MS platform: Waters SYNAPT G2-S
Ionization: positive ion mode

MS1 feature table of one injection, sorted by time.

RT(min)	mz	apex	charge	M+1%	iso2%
13.89	124.977	3.1e2	-	-	-
13.89	238.939	2.7e2	-	-	-
13.89	233.879	2.4e2	-	-	-
13.89	242.893	2.4e2	-	-	-
13.89	127.458	2.2e2	-	-	-
13.89	361.819	1.6e2	-	-	-
13.89	107.951	1.4e2	-	-	-
13.94	133.912	5.2e2	-	-	-
13.94	285.884	4.8e2	-	-	-
13.94	412.758	4.3e2	-	-	-
13.94	260.861	3.7e2	-	-	-
13.94	185.893	3.0e2	-	-	-
13.94	199.183	2.9e2	-	-	-
13.94	402.811	2.8e2	-	-	-
13.94	110.961	2.6e2	-	-	-
13.94	157.962	2.5e2	-	-	-
13.94	202.961	2.4e2	-	-	-
14.02	193.931	5.2e2	-	-	-
14.02	197.902	4.7e2	-	-	-
14.02	234.941	4.2e2	-	-	-
14.02	348.887	3.6e2	-	-	-
14.02	412.764	2.8e2	-	-	-
14.02	142.930	2.7e2	-	-	-
14.02	205.415	2.4e2	-	-	-
14.02	445.801	2.2e2	-	-	-
14.02	308.856	2.1e2	-	-	-
14.02	295.871	1.9e2	-	-	-
14.02	179.939	1.7e2	-	-	-
14.02	157.897	1.6e2	-	-	-
14.02	410.819	1.5e2	-	-	-
14.02	407.823	1.4e2	-	-	-
14.08	222.958	7.1e2	-	-	-
14.08	194.929	7.0e2	-	-	-
14.08	392.811	6.3e2	-	-	-
14.08	177.968	3.8e2	-	-	-
14.08	266.914	3.3e2	-	-	-
14.08	169.906	2.9e2	-	-	-
14.08	207.984	2.2e2	-	-	-
14.08	168.926	2.0e2	-	-	-
14.08	271.910	1.7e2	-	-	-
14.08	220.907	1.6e2	-	-	-
14.08	309.854	1.6e2	-	-	-
14.08	425.791	1.2e2	-	-	-
14.08	272.875	1.1e2	-	-	-
14.16	191.932	4.5e2	-	-	-
14.16	178.909	3.4e2	-	-	-
14.16	251.906	3.2e2	-	-	-
14.16	337.854	2.5e2	-	-	-
14.21	389.815	4.1e2	-	-	-
14.21	229.143	3.7e2	-	-	-
14.21	160.960	2.1e2	-	-	-
14.21	482.758	1.9e2	-	-	-
14.27	105.954	1.6e2	-	-	-
14.35	258.890	2.0e2	-	-	-
14.35	128.951	1.8e2	-	-	-
14.35	389.821	1.7e2	-	-	-
14.35	247.881	1.6e2	-	-	-
14.40	275.884	7.5e2	-	-	-
14.40	285.880	3.8e2	-	-	-
14.48	252.898	2.7e2	-	-	-
14.48	231.909	1.7e2	-	-	-
14.48	177.923	1.4e2	-	-	-
14.54	129.015	1.7e2	-	-	-
14.54	348.883	1.3e2	-	-	-
